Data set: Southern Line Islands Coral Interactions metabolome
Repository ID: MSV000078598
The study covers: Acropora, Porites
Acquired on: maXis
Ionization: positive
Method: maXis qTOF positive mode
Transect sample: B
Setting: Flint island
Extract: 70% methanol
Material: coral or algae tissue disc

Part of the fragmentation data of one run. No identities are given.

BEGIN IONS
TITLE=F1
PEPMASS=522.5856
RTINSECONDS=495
123.083 999
231.735 903
241.111 961
249.091 961
329.179 922
341.305 903
383.249 941
396.211 903
421.306 922
434.303 922
END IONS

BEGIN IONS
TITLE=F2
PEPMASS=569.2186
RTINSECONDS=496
115.075 818
123.079 926
199.126 872
226.952 818
253.147 926
277.127 836
288.916 854
347.145 926
351.225 999
417.174 872
END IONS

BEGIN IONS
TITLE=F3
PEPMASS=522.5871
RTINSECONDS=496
109.101 243
146.048 235
221.115 230
229.139 222
237.119 198
328.176 194
332.963 202
367.154 198
380.204 198
522.595 999
END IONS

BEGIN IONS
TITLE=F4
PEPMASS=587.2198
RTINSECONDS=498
178.133 186
277.179 197
279.099 179
305.165 179
315.169 183
417.235 176
421.257 257
543.232 232
584.481 208
587.226 999
END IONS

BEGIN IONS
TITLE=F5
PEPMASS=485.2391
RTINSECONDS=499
113.024 261
151.148 244
161.140 239
347.142 657
348.141 244
352.013 310
352.188 304
482.242 244
482.529 744
483.534 999
END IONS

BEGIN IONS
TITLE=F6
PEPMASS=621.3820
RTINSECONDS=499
105.067 186
361.259 323
433.482 182
449.279 271
469.279 182
563.354 238
605.421 275
618.394 189
619.392 264
621.390 999
END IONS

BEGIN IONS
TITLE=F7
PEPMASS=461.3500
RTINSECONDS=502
197.018 999
262.173 569
289.208 546
317.229 546
355.157 546
401.256 790
405.297 581
443.363 790
459.337 685
461.354 755
END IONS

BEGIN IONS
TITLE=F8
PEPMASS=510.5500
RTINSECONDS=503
64.902 63
97.065 59
155.012 66
184.080 65
218.892 60
267.101 59
282.320 99
286.310 98
492.556 140
510.557 999
END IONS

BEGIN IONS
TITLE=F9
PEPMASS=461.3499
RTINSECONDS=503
113.062 999
181.080 666
183.062 682
196.122 772
251.125 818
265.178 666
277.177 848
351.193 833
383.315 651
459.262 682
END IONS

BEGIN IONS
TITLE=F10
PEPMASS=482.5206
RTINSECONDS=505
111.121 794
120.019 999
181.056 794
237.105 808
246.991 794
254.283 794
333.182 852
371.229 897
465.524 897
480.524 794
END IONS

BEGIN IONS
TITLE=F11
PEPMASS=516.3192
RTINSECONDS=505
162.942 447
176.995 457
248.129 457
249.117 666
263.083 561
320.167 485
390.284 571
445.331 457
456.303 999
456.404 647
END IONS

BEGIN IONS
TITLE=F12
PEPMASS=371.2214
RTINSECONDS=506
105.002 251
132.103 246
141.029 267
159.095 246
243.091 251
273.110 262
278.219 251
291.130 235
324.319 491
371.222 999
END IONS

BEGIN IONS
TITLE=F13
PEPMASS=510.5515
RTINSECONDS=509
113.094 447
115.073 492
159.127 477
254.281 984
258.279 663
267.130 395
268.295 559
282.311 999
492.550 462
508.326 648
END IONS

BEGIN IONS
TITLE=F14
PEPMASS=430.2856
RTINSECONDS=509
123.045 261
149.061 235
195.069 261
204.174 256
241.752 267
248.125 235
318.170 617
329.092 256
374.215 241
430.286 999
END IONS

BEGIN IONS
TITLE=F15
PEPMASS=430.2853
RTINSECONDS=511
95.085 213
124.082 236
149.060 186
149.097 263
197.151 204
247.185 213
317.132 204
427.316 223
427.382 191
430.288 999
END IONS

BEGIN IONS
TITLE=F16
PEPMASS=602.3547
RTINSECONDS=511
199.205 528
209.130 730
274.142 586
378.239 663
409.256 576
430.224 999
539.496 528
542.337 701
599.487 547
600.381 586
END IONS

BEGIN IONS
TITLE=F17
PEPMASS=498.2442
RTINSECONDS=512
158.105 256
227.122 256
257.192 261
313.147 571
341.175 999
347.144 841
361.661 325
413.281 280
474.658 271
496.330 438
END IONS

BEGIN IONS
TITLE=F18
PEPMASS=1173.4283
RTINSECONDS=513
587.229 999
588.232 393
589.233 134
590.241 47
END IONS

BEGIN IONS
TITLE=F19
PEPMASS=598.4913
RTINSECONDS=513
125.098 474
163.149 584
169.107 449
211.122 466
283.187 999
284.211 423
292.153 703
325.198 643
595.365 457
596.419 466
END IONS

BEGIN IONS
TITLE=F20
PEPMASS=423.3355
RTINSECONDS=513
111.046 702
125.091 770
139.077 716
189.158 675
194.101 702
225.133 635
233.232 783
373.217 999
399.218 635
421.222 932
END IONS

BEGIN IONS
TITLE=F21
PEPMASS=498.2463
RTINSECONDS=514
152.082 380
171.007 367
177.056 380
266.130 374
301.146 489
338.138 374
341.180 632
347.147 999
496.544 482
498.249 544
END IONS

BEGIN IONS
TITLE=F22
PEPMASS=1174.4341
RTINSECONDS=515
587.227 999
588.232 372
589.233 128
589.605 49
END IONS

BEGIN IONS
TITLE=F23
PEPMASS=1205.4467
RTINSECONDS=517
257.965 307
412.040 330
551.210 299
587.229 307
619.252 999
620.260 496
621.251 582
663.835 322
941.934 433
1080.148 291
END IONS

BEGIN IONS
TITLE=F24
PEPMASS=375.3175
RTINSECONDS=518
121.103 548
123.078 999
149.136 609
163.079 633
168.096 560
179.140 548
302.102 633
312.802 536
321.240 743
373.225 560
END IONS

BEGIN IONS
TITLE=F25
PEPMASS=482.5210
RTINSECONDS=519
203.174 178
219.092 171
227.261 196
254.282 999
288.014 171
309.337 171
430.028 171
464.517 451
479.452 189
480.512 487
END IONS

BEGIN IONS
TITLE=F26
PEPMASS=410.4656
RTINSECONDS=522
123.082 188
135.006 122
135.080 164
137.098 128
173.085 158
205.020 137
214.255 134
215.262 158
371.205 128
410.469 999
END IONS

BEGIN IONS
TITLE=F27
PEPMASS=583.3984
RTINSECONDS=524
105.073 703
106.951 666
133.097 629
197.135 641
203.141 999
274.882 691
353.246 716
365.250 901
403.255 691
468.267 703
END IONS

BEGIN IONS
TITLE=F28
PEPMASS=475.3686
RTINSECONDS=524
55.951 604
130.036 592
139.022 666
150.083 679
250.173 567
251.126 604
321.226 641
401.255 789
473.362 974
473.385 999
END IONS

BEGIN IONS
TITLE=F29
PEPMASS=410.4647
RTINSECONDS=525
107.084 418
113.132 391
121.101 391
139.109 409
149.131 400
181.021 445
186.219 999
214.256 490
243.281 563
371.156 400
END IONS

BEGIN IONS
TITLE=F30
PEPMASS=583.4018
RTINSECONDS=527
131.085 581
171.118 618
208.124 999
221.154 726
223.152 699
240.916 509
251.128 736
256.258 708
359.249 581
583.396 627
END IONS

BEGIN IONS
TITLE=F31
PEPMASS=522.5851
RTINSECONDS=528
111.082 620
117.989 670
139.109 620
209.096 620
253.089 797
375.211 658
479.265 620
480.269 999
481.251 986
520.409 999
END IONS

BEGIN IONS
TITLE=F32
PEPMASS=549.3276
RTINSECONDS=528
183.061 734
185.082 594
221.148 607
225.080 999
227.090 683
377.296 683
378.203 721
381.195 594
403.320 759
547.423 671
END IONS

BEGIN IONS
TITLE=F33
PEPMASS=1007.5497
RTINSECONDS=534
226.957 500
253.128 321
369.116 314
440.275 314
462.897 307
534.404 335
669.120 378
813.516 407
875.175 350
1007.565 999
END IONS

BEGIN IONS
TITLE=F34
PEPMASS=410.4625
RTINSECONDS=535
110.072 924
135.083 905
146.069 924
151.081 924
162.943 830
164.152 830
166.915 886
212.154 867
359.256 999
391.238 848
END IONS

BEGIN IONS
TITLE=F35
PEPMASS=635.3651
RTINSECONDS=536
158.965 373
173.134 352
194.111 450
211.103 514
226.947 999
251.084 514
253.102 591
323.186 338
335.145 338
351.205 408
END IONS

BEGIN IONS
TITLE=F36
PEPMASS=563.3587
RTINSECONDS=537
109.102 579
123.041 556
149.097 625
171.063 556
275.014 602
448.292 545
473.426 988
477.341 568
561.371 999
561.401 511
END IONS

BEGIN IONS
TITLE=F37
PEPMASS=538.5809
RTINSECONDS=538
125.022 214
169.055 210
181.124 340
223.094 285
236.132 328
406.335 218
505.820 239
521.585 386
534.572 210
536.612 999
END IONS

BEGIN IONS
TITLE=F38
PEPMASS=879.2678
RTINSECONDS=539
110.125 184
220.941 166
226.949 262
297.224 163
409.386 159
471.104 999
473.106 492
489.306 177
506.345 205
611.254 163
END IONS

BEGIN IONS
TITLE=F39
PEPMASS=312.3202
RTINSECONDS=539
122.099 758
128.029 740
129.067 947
143.095 844
158.929 758
169.083 809
204.955 672
210.122 999
227.065 723
310.303 930
END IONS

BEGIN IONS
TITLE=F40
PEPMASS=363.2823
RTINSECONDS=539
107.086 250
109.064 145
109.102 136
123.078 284
131.090 142
163.108 136
179.143 999
201.100 145
207.097 150
303.276 182
END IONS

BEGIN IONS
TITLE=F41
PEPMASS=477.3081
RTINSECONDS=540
46.058 419
116.058 459
153.052 999
266.132 709
365.191 749
415.328 612
415.361 564
474.463 532
475.376 459
477.308 564
END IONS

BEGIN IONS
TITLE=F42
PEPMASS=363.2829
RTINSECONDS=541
97.065 189
123.081 475
175.117 215
179.144 999
180.145 422
262.199 204
291.209 189
307.232 200
307.245 234
361.237 207
END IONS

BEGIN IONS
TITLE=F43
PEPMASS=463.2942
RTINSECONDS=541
165.096 573
168.078 539
179.032 618
287.137 539
351.133 685
353.191 562
377.189 573
461.320 786
461.357 999
461.401 876
END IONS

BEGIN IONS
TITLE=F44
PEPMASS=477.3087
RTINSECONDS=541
153.054 967
171.071 597
180.136 597
247.107 522
253.066 522
291.226 565
365.192 999
475.299 837
475.367 706
475.418 663
END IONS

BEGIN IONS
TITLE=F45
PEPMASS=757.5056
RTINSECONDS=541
233.171 999
270.145 749
307.150 631
315.197 670
343.149 657
363.222 683
407.247 815
411.443 631
497.307 697
755.538 670
END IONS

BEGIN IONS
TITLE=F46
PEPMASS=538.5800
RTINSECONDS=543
123.118 296
125.131 198
152.043 221
179.181 201
197.085 233
335.151 237
359.288 213
437.324 193
531.998 225
536.611 999
END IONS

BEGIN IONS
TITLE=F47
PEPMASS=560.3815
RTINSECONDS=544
197.080 999
198.084 654
329.194 388
403.324 410
448.278 453
451.237 517
500.368 611
503.333 496
558.377 403
558.429 532
END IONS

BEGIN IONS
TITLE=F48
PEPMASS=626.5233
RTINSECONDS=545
88.934 398
211.127 440
239.089 489
283.192 999
284.208 419
288.914 566
311.224 433
329.241 433
510.550 405
623.429 398
END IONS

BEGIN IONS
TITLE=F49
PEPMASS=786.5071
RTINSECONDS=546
127.006 670
157.121 605
158.963 670
180.093 683
307.146 579
331.223 579
333.240 999
390.309 605
445.361 815
515.267 683
END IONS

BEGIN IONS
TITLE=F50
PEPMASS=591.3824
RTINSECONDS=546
138.027 311
164.082 384
209.056 317
298.312 384
479.257 408
588.465 463
589.241 323
589.356 335
589.444 573
591.386 999
END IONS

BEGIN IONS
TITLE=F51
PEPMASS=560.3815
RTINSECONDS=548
179.066 123
197.081 153
239.092 153
388.250 115
448.263 216
452.245 90
500.368 213
503.326 126
558.377 259
560.390 999
END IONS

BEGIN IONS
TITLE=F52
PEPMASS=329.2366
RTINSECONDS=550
111.048 721
137.100 611
147.083 537
149.131 592
156.096 666
162.107 999
173.090 796
197.110 833
271.156 666
326.373 870
END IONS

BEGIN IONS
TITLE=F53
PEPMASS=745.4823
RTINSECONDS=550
165.177 210
171.155 210
184.074 506
213.148 274
275.166 242
277.133 269
402.377 224
488.337 228
588.031 246
709.381 999
END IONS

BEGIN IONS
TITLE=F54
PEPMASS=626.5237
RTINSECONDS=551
110.107 528
117.089 465
181.162 316
226.953 557
235.129 930
283.192 999
284.201 655
288.922 419
463.298 350
624.504 345
END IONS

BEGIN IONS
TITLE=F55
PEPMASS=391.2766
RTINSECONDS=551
135.082 63
148.927 52
149.023 999
150.026 67
207.178 50
279.166 50
316.195 50
389.184 61
389.250 250
389.296 137
END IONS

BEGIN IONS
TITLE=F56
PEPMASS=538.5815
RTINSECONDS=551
123.115 105
190.117 121
226.946 107
234.114 142
237.135 100
434.371 125
495.299 999
496.305 485
536.609 629
538.589 525
END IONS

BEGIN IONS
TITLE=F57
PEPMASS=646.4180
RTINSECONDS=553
173.077 482
245.115 517
248.122 491
278.202 589
347.179 517
358.224 473
391.278 544
524.370 508
589.438 999
644.421 945
END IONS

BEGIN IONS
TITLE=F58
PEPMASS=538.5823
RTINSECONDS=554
163.114 113
282.313 200
286.312 157
436.866 115
464.042 142
495.301 999
496.304 482
521.588 126
536.340 144
536.609 513
END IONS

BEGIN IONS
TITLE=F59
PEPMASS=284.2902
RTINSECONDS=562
97.109 451
112.111 827
123.113 440
126.124 569
138.132 537
186.137 677
257.183 451
266.286 999
268.207 483
284.294 677
END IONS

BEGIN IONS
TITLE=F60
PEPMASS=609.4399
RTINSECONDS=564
133.102 710
137.134 745
175.154 745
243.208 999
258.150 648
275.132 552
323.171 614
335.261 885
337.290 736
517.403 631
END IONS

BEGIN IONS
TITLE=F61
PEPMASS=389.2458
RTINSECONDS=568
162.028 252
181.088 197
225.064 202
277.148 202
315.155 234
331.194 197
371.224 247
387.180 202
387.249 325
389.249 999
END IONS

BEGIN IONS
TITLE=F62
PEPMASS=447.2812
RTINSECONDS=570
69.907 275
237.122 317
341.188 281
347.259 317
387.238 329
394.280 287
445.187 371
445.227 335
445.287 999
445.327 604
END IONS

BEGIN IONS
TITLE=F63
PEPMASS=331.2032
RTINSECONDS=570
105.073 300
127.109 275
155.108 450
189.050 391
202.874 375
203.112 375
233.097 341
273.147 366
329.197 425
331.206 999
END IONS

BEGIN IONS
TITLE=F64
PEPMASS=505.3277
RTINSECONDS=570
177.156 236
193.081 332
232.905 270
375.209 253
391.252 311
503.319 336
503.400 427
503.440 348
503.596 257
505.331 999
END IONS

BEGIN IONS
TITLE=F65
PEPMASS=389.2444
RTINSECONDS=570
149.024 643
152.064 725
168.971 684
194.056 739
207.102 670
208.138 643
214.145 712
302.153 999
350.218 684
386.184 739
END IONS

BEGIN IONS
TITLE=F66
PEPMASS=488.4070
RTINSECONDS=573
135.005 584
158.977 505
185.052 539
263.043 539
318.782 517
324.852 629
375.212 606
401.310 730
403.296 528
486.400 999
END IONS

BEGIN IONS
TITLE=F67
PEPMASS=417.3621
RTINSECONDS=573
132.103 597
141.142 666
153.055 569
172.116 652
207.145 638
247.166 597
259.052 694
327.339 569
354.125 597
359.226 999
END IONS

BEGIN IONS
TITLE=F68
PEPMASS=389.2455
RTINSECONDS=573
105.073 129
141.092 118
181.085 121
202.893 129
208.115 121
251.127 121
289.258 123
387.229 184
387.280 218
389.251 999
END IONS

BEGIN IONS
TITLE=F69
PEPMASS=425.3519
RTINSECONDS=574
123.084 265
153.129 259
263.124 271
276.269 271
277.177 301
282.312 289
298.742 277
313.168 277
315.179 289
425.358 999
END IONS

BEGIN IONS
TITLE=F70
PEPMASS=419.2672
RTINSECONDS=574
123.115 380
139.090 380
174.151 410
239.023 380
257.172 440
293.133 999
363.213 440
399.251 400
417.255 420
417.292 519
END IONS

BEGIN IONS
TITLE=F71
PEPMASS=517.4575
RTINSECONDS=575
248.024 187
250.142 631
261.193 163
358.306 178
481.271 211
514.536 299
515.326 160
515.441 516
515.534 250
517.464 999
END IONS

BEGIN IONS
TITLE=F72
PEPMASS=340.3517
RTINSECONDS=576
97.065 580
100.110 555
111.083 530
114.106 592
133.082 506
135.118 678
177.159 604
187.037 506
277.111 543
338.345 999
END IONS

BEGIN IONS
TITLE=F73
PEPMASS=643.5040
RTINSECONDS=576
226.947 196
262.252 285
283.259 202
500.482 403
501.489 233
518.491 999
519.496 311
640.557 291
641.442 466
641.497 248
END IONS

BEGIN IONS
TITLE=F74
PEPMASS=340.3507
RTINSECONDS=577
88.095 627
111.075 441
135.112 470
158.157 460
165.129 519
167.137 451
224.124 451
268.302 441
338.284 490
338.341 999
END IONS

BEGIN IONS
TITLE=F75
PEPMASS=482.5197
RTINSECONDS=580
226.250 84
228.242 74
254.284 365
255.290 77
258.281 189
259.286 69
286.310 72
441.288 71
464.519 184
480.515 999
END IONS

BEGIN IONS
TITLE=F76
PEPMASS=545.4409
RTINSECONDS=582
133.084 309
139.088 277
177.107 277
393.910 282
441.731 309
457.436 398
485.401 424
527.438 314
528.453 293
543.437 999
END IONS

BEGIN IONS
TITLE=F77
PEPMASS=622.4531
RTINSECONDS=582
158.965 702
216.921 657
226.953 999
255.087 432
313.187 387
409.278 387
417.973 405
427.343 423
437.429 441
442.263 504
END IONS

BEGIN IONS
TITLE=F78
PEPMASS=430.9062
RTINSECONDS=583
117.983 209
125.098 200
143.003 219
158.966 999
173.127 233
226.954 461
275.132 209
319.205 233
353.330 205
429.317 419
END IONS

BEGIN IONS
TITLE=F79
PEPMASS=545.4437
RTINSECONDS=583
210.184 433
226.943 335
308.265 489
396.237 363
457.438 782
484.454 454
487.417 328
514.263 433
542.422 405
543.437 999
END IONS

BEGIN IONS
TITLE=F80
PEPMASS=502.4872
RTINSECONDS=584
149.073 999
193.170 922
223.150 845
257.121 769
389.232 815
390.319 707
405.332 722
457.280 799
500.414 784
500.525 784
END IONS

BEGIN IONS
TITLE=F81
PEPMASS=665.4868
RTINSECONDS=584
148.012 771
251.093 294
280.153 302
308.145 314
309.152 314
540.474 999
541.471 453
558.491 387
559.501 334
663.431 440
END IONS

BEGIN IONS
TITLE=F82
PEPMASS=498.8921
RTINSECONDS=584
109.104 223
158.961 228
226.951 999
241.102 211
254.295 138
496.328 159
496.827 282
497.211 190
497.263 178
497.304 187
END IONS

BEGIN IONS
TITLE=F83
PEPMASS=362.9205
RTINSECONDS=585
123.045 286
158.964 385
167.142 265
226.751 250
228.953 239
265.178 265
273.162 250
301.235 333
361.237 999
361.273 999
END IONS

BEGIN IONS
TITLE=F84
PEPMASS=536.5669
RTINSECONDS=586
151.148 162
193.161 165
282.314 270
471.287 171
492.548 999
493.550 368
520.568 263
521.590 178
533.409 193
534.343 203
END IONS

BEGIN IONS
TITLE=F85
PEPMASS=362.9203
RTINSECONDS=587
110.060 268
123.043 184
136.181 159
158.965 777
226.948 261
360.230 166
361.163 265
361.220 332
361.274 999
361.312 176
END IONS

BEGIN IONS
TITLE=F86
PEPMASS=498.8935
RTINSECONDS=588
158.965 999
159.968 318
181.045 358
188.116 262
226.950 893
495.583 404
496.329 353
496.552 293
497.307 373
497.337 278
END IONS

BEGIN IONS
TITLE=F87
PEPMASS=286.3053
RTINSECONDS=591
96.091 516
97.071 569
107.082 430
160.108 440
163.142 559
164.130 537
185.117 999
188.143 462
205.034 559
284.331 806
END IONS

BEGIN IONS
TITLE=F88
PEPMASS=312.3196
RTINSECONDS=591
95.089 526
98.093 486
107.966 500
125.133 894
173.126 500
200.869 854
210.136 539
221.121 999
255.159 539
267.205 513
END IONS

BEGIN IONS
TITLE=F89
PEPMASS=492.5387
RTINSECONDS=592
177.092 708
193.084 902
208.035 694
226.951 680
270.315 749
306.254 666
352.827 652
430.285 708
474.520 763
490.533 999
END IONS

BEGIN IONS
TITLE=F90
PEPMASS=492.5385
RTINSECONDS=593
133.088 741
139.071 709
267.110 709
267.210 741
270.307 709
270.998 934
447.339 806
475.268 741
489.391 934
490.301 999
END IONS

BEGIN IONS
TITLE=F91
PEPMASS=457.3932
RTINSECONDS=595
101.054 832
107.082 925
109.968 925
173.019 795
189.048 758
315.162 870
373.939 999
438.340 888
455.167 832
455.774 832
END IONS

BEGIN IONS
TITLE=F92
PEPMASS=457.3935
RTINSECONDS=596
109.098 255
142.939 267
179.075 244
189.093 335
287.148 250
287.205 250
333.270 250
357.239 318
454.511 307
457.398 999
END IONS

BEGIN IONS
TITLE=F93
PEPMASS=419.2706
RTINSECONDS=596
116.051 599
149.027 628
207.101 685
210.997 585
227.039 628
333.210 599
345.206 813
346.183 656
368.079 742
417.254 999
END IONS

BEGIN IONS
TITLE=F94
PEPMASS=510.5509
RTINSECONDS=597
254.286 209
255.285 98
256.257 104
258.288 123
282.316 166
284.294 97
492.552 293
493.556 134
507.320 104
508.548 999
END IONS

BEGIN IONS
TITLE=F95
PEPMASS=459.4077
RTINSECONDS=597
141.143 434
179.104 452
345.198 443
356.201 528
395.275 443
399.237 452
401.261 481
415.251 481
439.338 537
457.398 999
END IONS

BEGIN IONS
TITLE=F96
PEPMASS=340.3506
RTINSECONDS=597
102.093 799
111.080 799
116.108 833
130.130 999
158.156 799
191.140 699
200.216 882
240.152 799
258.980 882
281.997 732
END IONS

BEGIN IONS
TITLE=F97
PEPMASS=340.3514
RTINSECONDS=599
95.079 647
102.091 999
103.106 887
126.131 675
136.128 633
148.076 704
195.145 690
200.204 690
266.253 662
287.123 675
END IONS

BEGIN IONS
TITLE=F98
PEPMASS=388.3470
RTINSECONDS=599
130.066 759
137.135 740
149.024 999
190.125 796
219.099 832
237.099 814
251.163 851
265.221 814
329.212 888
386.244 832
END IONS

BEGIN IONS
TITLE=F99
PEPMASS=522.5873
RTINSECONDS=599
111.046 454
125.098 430
254.283 999
279.163 512
388.358 718
481.249 562
506.534 520
519.031 471
519.379 669
520.314 966
END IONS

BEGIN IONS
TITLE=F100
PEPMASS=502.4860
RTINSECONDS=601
201.134 339
220.935 333
230.939 362
253.144 345
265.094 304
361.289 280
414.342 286
499.268 473
500.524 894
502.493 999
END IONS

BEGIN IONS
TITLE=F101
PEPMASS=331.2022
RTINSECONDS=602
46.935 708
103.053 926
123.078 745
148.112 999
188.037 654
230.078 962
263.128 672
273.162 672
304.189 654
329.194 708
END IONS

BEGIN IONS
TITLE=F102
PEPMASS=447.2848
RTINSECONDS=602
107.967 572
144.135 358
151.033 351
361.286 358
402.269 365
429.303 455
445.236 544
445.278 517
445.315 978
445.365 999
END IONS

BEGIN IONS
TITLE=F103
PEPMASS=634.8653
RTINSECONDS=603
158.963 243
207.142 82
226.951 999
227.955 107
267.123 107
296.180 90
349.196 104
362.920 130
631.498 86
632.462 93
END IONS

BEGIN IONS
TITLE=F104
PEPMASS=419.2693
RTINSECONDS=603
107.053 347
246.228 238
259.052 285
291.156 285
305.216 264
401.214 243
404.302 264
417.246 362
417.276 368
419.274 999
END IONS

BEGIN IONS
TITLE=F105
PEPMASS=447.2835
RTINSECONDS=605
133.953 495
149.029 485
181.042 457
317.213 466
333.162 476
355.215 476
445.246 942
445.279 733
445.321 609
445.365 999
END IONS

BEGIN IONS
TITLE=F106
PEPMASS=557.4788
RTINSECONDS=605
226.250 176
226.953 280
357.255 221
471.414 176
487.416 221
554.360 384
555.348 211
555.407 207
555.477 280
557.480 999
END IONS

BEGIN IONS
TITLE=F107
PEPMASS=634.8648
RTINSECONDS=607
90.978 103
119.962 107
158.964 271
181.082 109
226.952 999
336.930 107
494.567 105
495.573 146
532.466 117
632.460 148
END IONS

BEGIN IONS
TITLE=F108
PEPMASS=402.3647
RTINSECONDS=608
109.072 279
125.001 279
130.015 339
132.079 466
150.091 999
233.081 279
247.100 339
271.168 303
329.222 369
331.229 315
END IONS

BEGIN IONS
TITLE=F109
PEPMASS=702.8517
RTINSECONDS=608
158.965 170
226.950 999
294.938 574
362.925 366
430.913 149
494.563 641
499.270 134
699.486 211
700.573 134
700.963 216
END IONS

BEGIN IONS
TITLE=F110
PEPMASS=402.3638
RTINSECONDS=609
123.080 168
123.115 172
132.079 276
139.111 330
150.092 999
263.134 193
267.113 186
313.182 244
313.208 193
400.303 229
END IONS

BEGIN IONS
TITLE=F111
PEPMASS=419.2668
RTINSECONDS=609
110.066 184
169.054 234
193.092 184
233.112 238
267.159 222
293.132 251
337.164 184
361.224 192
417.297 422
419.273 999
END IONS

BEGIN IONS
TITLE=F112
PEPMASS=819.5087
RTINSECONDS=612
157.122 95
226.949 215
323.114 98
334.253 102
420.901 97
494.561 999
495.568 533
816.555 414
817.552 156
819.517 540
END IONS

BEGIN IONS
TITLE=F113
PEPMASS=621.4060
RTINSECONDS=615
204.195 344
218.919 372
226.952 999
321.204 565
333.284 475
520.590 344
618.428 406
619.370 510
619.461 399
619.861 358
END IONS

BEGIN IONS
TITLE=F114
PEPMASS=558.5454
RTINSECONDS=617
158.965 520
216.925 325
226.953 567
251.165 313
499.428 473
501.307 325
555.473 426
555.882 449
556.479 999
558.542 780
END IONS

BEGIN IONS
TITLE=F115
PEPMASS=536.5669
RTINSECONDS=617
149.045 433
150.048 318
151.044 367
239.091 579
281.051 999
282.315 380
284.292 725
299.061 411
300.058 398
301.062 393
END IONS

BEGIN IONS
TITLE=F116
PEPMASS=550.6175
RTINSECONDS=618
142.940 230
254.286 209
280.037 164
335.236 146
459.350 250
492.546 194
494.580 182
548.344 283
548.589 250
550.624 999
END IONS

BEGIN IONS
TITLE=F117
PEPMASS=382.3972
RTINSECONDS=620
115.071 153
138.127 143
140.151 140
158.154 999
158.202 140
172.168 140
172.192 147
255.124 177
310.167 140
315.212 300
END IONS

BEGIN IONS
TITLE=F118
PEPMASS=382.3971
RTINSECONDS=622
132.948 41
140.144 110
141.149 45
158.153 999
159.158 73
172.168 52
382.402 895
END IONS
